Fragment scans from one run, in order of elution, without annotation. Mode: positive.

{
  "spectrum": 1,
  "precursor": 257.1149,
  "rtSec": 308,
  "mz": [70.066, 84.081, 86.097, 110.070, 120.081, 212.093, 229.083, 257.114],
  "intensity": [5, 13, 12, 8, 11, 18, 7, 100]
}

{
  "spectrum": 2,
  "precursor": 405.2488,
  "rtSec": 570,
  "mz": [137.046, 138.048, 387.240, 405.249],
  "intensity": [100, 5, 11, 40]
}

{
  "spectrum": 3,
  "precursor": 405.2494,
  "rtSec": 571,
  "mz": [137.046, 138.049, 387.242, 405.249],
  "intensity": [100, 7, 11, 32]
}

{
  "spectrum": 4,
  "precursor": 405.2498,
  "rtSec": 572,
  "mz": [97.102, 137.046, 138.049, 387.238, 405.249],
  "intensity": [4, 100, 5, 15, 34]
}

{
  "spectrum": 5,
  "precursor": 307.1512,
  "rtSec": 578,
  "mz": [306.243, 307.152, 307.241],
  "intensity": [11, 100, 10]
}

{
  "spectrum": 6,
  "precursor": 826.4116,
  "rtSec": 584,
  "mz": [472.161, 726.394, 824.413, 826.412],
  "intensity": [4, 6, 10, 100]
}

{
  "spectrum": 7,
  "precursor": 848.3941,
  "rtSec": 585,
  "mz": [289.116, 846.388, 848.393],
  "intensity": [3, 8, 100]
}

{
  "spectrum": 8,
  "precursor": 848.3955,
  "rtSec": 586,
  "mz": [289.116, 846.393, 848.394],
  "intensity": [4, 8, 100]
}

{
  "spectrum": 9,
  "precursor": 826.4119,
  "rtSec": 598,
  "mz": [472.163, 726.395, 824.411, 826.411],
  "intensity": [5, 3, 8, 100]
}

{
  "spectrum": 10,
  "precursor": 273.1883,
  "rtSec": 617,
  "mz": [69.070, 79.054, 81.070, 83.085, 93.071, 95.086, 97.101, 107.085, 109.101, 121.102, 245.191, 273.188],
  "intensity": [10, 7, 7, 13, 4, 8, 6, 3, 6, 4, 8, 100]
}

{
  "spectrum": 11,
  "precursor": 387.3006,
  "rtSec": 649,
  "mz": [84.082, 175.015, 331.131, 387.301],
  "intensity": [4, 21, 15, 100]
}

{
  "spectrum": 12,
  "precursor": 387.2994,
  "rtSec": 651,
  "mz": [86.096, 100.040, 175.016, 331.129, 387.300],
  "intensity": [5, 4, 19, 9, 100]
}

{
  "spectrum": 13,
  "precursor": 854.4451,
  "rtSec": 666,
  "mz": [339.061, 472.161, 554.168, 852.427, 854.442],
  "intensity": [3, 7, 4, 31, 100]
}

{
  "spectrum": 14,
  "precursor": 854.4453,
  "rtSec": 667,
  "mz": [297.243, 472.161, 852.429, 854.442],
  "intensity": [3, 6, 38, 100]
}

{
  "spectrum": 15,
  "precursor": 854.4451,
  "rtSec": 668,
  "mz": [285.243, 297.245, 472.163, 852.430, 854.444],
  "intensity": [4, 3, 5, 39, 100]
}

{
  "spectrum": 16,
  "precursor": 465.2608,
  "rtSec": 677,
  "mz": [98.984, 155.011, 294.279, 295.283, 311.258, 312.262],
  "intensity": [9, 19, 100, 9, 25, 5]
}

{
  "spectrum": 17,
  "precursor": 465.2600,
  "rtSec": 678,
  "mz": [98.984, 155.011, 294.280, 295.283, 311.259, 312.261],
  "intensity": [7, 15, 100, 12, 26, 4]
}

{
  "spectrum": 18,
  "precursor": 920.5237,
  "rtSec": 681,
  "mz": [266.248, 297.242, 298.246, 420.251, 438.261, 439.265],
  "intensity": [5, 65, 13, 5, 100, 23]
}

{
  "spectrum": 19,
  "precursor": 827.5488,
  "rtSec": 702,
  "mz": [84.081, 100.039, 102.091, 154.086, 165.102, 183.113, 184.096, 201.123, 202.110, 202.126, 283.128, 284.131, 301.139, 302.142, 327.300, 401.239, 409.306, 501.254, 502.257, 527.416, 528.419, 827.546],
  "intensity": [13, 5, 9, 5, 8, 7, 9, 100, 8, 11, 41, 5, 74, 10, 17, 5, 5, 17, 4, 14, 4, 52]
}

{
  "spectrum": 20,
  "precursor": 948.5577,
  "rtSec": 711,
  "mz": [311.258, 312.262, 452.277, 453.281],
  "intensity": [62, 12, 100, 22]
}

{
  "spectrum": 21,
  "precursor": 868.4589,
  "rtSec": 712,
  "mz": [84.081, 369.311, 370.316, 472.164, 768.446, 866.454, 868.459],
  "intensity": [3, 10, 3, 4, 5, 11, 100]
}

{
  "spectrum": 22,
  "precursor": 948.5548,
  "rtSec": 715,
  "mz": [280.264, 311.258, 312.262, 434.268, 452.277, 453.281],
  "intensity": [5, 61, 12, 4, 100, 23]
}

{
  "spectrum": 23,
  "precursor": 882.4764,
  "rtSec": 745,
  "mz": [325.272, 327.065, 339.064, 342.147, 355.117, 357.075, 365.224, 406.142, 408.157, 422.138, 424.153, 438.153, 449.245, 466.289, 472.161, 473.164, 547.332, 554.165, 565.343, 582.344, 734.448, 735.449, 764.442, 782.458, 783.459, 864.463, 880.467, 882.473],
  "intensity": [2, 1, 2, 1, 2, 1, 1, 2, 3, 2, 2, 2, 1, 2, 6, 1, 2, 4, 1, 2, 3, 1, 2, 4, 2, 2, 11, 100]
}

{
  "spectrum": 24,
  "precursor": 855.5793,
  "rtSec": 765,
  "mz": [84.081, 100.039, 102.091, 154.086, 165.102, 183.112, 184.097, 201.123, 202.108, 202.126, 283.128, 284.130, 301.138, 302.142, 355.331, 356.335, 401.239, 437.335, 501.255, 555.446, 556.450, 855.576],
  "intensity": [13, 4, 9, 5, 7, 8, 8, 100, 5, 10, 40, 5, 73, 12, 17, 4, 5, 5, 15, 12, 5, 57]
}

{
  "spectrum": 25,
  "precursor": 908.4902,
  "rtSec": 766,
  "mz": [216.064, 282.277, 313.273, 314.276, 339.063, 393.244, 408.156, 436.282, 454.292, 455.296, 466.292, 472.161, 554.165, 760.465, 790.457, 808.476, 906.484, 908.488],
  "intensity": [2, 2, 40, 8, 2, 4, 2, 3, 46, 11, 2, 7, 3, 2, 2, 4, 10, 100]
}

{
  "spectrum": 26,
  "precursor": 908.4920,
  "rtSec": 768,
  "mz": [216.062, 282.279, 313.273, 314.276, 393.241, 436.282, 454.292, 455.296, 472.162, 554.168, 808.471, 890.478, 906.489, 908.489],
  "intensity": [3, 4, 49, 8, 3, 4, 59, 13, 5, 4, 5, 3, 8, 100]
}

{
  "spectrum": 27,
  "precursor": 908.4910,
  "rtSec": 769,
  "mz": [216.063, 282.279, 313.274, 314.278, 393.241, 436.281, 454.293, 455.295, 472.161, 554.166, 760.464, 808.473, 890.484, 906.493, 908.490],
  "intensity": [2, 3, 33, 6, 2, 3, 48, 10, 4, 3, 3, 3, 2, 8, 100]
}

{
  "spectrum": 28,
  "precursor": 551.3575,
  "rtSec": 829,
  "mz": [81.070, 95.085, 549.488, 551.354],
  "intensity": [6, 7, 20, 100]
}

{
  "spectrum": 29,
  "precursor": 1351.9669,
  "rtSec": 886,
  "mz": [280.264, 495.441, 521.456, 522.459, 523.469, 524.472, 547.471, 548.474, 549.487, 550.490, 662.473, 688.491, 690.505, 1349.954, 1351.969],
  "intensity": [6, 5, 100, 34, 21, 7, 57, 20, 61, 19, 9, 7, 7, 33, 65]
}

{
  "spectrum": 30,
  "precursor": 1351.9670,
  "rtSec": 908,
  "mz": [280.263, 521.455, 522.459, 523.469, 524.474, 547.471, 548.475, 549.486, 550.488, 662.474, 688.489, 690.501, 1349.955, 1351.967],
  "intensity": [5, 100, 34, 25, 6, 62, 21, 60, 19, 9, 7, 6, 34, 61]
}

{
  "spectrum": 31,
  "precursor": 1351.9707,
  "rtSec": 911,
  "mz": [280.264, 521.457, 522.460, 523.471, 524.474, 547.473, 548.476, 549.488, 550.491, 662.478, 663.480, 688.493, 690.506, 1349.957, 1351.973],
  "intensity": [5, 100, 33, 24, 6, 58, 23, 64, 18, 11, 4, 6, 6, 35, 67]
}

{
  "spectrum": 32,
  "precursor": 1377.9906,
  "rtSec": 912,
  "mz": [280.263, 311.257, 521.457, 522.458, 547.473, 548.475, 549.487, 550.491, 575.504, 576.507, 688.490, 690.505, 1375.978, 1377.991],
  "intensity": [5, 4, 14, 4, 100, 36, 97, 25, 13, 5, 9, 9, 17, 59]
}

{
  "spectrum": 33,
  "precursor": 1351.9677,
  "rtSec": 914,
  "mz": [280.263, 521.455, 522.458, 523.470, 524.473, 547.470, 548.474, 549.486, 550.489, 662.473, 688.491, 690.503, 1349.953, 1351.966],
  "intensity": [4, 100, 35, 22, 5, 59, 21, 59, 17, 8, 7, 5, 34, 60]
}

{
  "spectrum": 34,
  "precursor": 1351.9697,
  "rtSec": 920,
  "mz": [280.264, 521.456, 522.460, 523.470, 524.474, 547.472, 548.476, 549.487, 550.492, 662.476, 688.490, 690.505, 1349.960, 1351.972],
  "intensity": [5, 100, 35, 24, 5, 57, 20, 56, 18, 10, 7, 5, 33, 60]
}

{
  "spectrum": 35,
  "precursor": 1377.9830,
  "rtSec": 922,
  "mz": [280.264, 521.457, 522.463, 547.472, 548.476, 549.487, 550.491, 575.504, 688.490, 689.494, 690.506, 1375.973, 1377.985],
  "intensity": [4, 13, 5, 100, 34, 92, 26, 10, 10, 4, 8, 18, 52]
}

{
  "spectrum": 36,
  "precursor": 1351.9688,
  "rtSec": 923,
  "mz": [280.264, 521.457, 522.460, 523.471, 524.474, 547.472, 548.477, 549.487, 550.492, 662.475, 688.488, 690.508, 1349.959, 1351.971],
  "intensity": [5, 100, 31, 22, 6, 57, 21, 56, 18, 8, 6, 5, 32, 55]
}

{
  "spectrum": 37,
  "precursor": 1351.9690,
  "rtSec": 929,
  "mz": [521.455, 522.458, 523.469, 524.474, 547.470, 548.474, 549.486, 550.490, 662.472, 688.490, 690.507, 1349.954, 1351.966],
  "intensity": [100, 33, 27, 5, 61, 22, 57, 18, 8, 5, 4, 33, 58]
}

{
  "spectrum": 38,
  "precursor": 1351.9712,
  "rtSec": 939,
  "mz": [280.264, 521.455, 522.458, 523.470, 524.475, 547.471, 548.475, 549.487, 550.491, 662.474, 688.492, 690.504, 1349.953, 1351.970],
  "intensity": [5, 100, 32, 22, 5, 58, 22, 51, 17, 8, 6, 5, 35, 57]
}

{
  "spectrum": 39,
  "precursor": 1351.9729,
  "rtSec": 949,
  "mz": [280.263, 521.457, 522.460, 523.470, 524.476, 547.472, 548.475, 549.487, 550.492, 662.476, 688.491, 690.507, 1349.956, 1351.971],
  "intensity": [5, 100, 33, 22, 6, 59, 21, 55, 16, 9, 6, 5, 35, 56]
}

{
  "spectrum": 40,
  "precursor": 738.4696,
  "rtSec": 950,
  "mz": [245.193, 273.188, 274.191, 275.184, 287.203, 597.453, 738.471],
  "intensity": [5, 100, 14, 5, 9, 10, 39]
}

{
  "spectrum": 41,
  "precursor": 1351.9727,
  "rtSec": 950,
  "mz": [280.263, 521.456, 522.460, 523.469, 524.473, 547.472, 548.475, 549.486, 550.491, 662.473, 688.491, 690.503, 1349.955, 1351.967],
  "intensity": [4, 100, 34, 23, 6, 61, 23, 57, 15, 7, 6, 5, 34, 57]
}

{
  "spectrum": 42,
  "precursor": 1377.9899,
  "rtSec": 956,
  "mz": [280.264, 521.456, 547.471, 548.475, 549.487, 550.490, 575.503, 576.508, 688.490, 689.494, 690.505, 1375.971, 1377.985],
  "intensity": [5, 11, 100, 36, 82, 23, 10, 4, 11, 4, 7, 19, 53]
}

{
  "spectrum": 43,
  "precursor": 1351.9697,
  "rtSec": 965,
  "mz": [280.262, 521.456, 522.459, 523.470, 524.474, 547.471, 548.475, 549.486, 550.489, 662.476, 688.490, 690.506, 1349.953, 1351.969],
  "intensity": [5, 100, 35, 27, 6, 69, 25, 56, 17, 8, 8, 5, 35, 57]
}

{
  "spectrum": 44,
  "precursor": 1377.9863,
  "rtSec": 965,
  "mz": [521.456, 547.471, 548.475, 549.486, 550.491, 575.503, 688.490, 690.504, 1375.968, 1377.984],
  "intensity": [11, 100, 33, 79, 22, 8, 10, 7, 18, 47]
}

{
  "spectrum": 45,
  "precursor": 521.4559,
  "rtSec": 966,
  "mz": [69.069, 71.085, 81.070, 83.085, 85.101, 93.069, 95.086, 97.101, 109.101, 120.080, 121.102, 521.456],
  "intensity": [5, 5, 17, 12, 8, 5, 20, 8, 11, 15, 7, 100]
}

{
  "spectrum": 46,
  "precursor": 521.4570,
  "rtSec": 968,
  "mz": [81.070, 83.085, 85.102, 95.085, 97.101, 109.102, 120.081, 121.102, 521.456],
  "intensity": [10, 5, 7, 18, 8, 8, 16, 10, 100]
}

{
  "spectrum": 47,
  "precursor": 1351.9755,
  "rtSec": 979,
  "mz": [280.263, 521.456, 522.459, 523.471, 524.475, 547.472, 548.475, 549.487, 550.490, 662.474, 688.491, 690.507, 1349.956, 1351.970],
  "intensity": [5, 100, 33, 29, 7, 67, 26, 56, 17, 8, 6, 5, 35, 56]
}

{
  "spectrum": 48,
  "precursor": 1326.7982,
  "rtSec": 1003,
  "mz": [280.263, 311.258, 495.442, 496.445, 521.456, 522.460, 523.471, 524.476, 547.472, 548.476, 549.488, 550.491, 551.491, 662.475, 688.490, 689.494, 690.503, 691.508, 1323.941, 1324.790, 1324.941, 1326.800],
  "intensity": [11, 6, 24, 11, 100, 48, 43, 13, 81, 34, 100, 34, 6, 10, 55, 17, 52, 16, 31, 11, 32, 21]
}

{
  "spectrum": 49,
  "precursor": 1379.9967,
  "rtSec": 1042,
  "mz": [521.457, 547.473, 548.476, 549.488, 550.491, 551.495, 575.505, 688.491, 690.508, 1377.988, 1380.002],
  "intensity": [5, 53, 20, 100, 34, 6, 6, 6, 8, 30, 33]
}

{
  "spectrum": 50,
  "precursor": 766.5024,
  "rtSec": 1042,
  "mz": [97.101, 273.224, 301.220, 302.222, 625.484, 766.504],
  "intensity": [5, 8, 100, 21, 10, 38]
}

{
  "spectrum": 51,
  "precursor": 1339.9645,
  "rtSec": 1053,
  "mz": [509.455, 510.460, 511.463, 521.455, 523.470, 524.474, 535.472, 536.474, 547.472, 548.475, 549.487, 550.490, 551.495, 650.472, 690.508, 1337.956, 1339.968],
  "intensity": [100, 34, 7, 16, 21, 7, 24, 10, 31, 11, 69, 23, 5, 9, 9, 34, 81]
}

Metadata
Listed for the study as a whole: Burkholderia thailandensis E264, Vibrio coralliilyticus, Pseudoalteromonas
Mass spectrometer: impact II
Study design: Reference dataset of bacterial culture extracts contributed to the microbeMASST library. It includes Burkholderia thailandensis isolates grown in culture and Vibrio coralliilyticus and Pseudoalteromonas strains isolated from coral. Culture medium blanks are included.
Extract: dried (lyophilized) material
Material: bacterial culture from coral isolate
Repository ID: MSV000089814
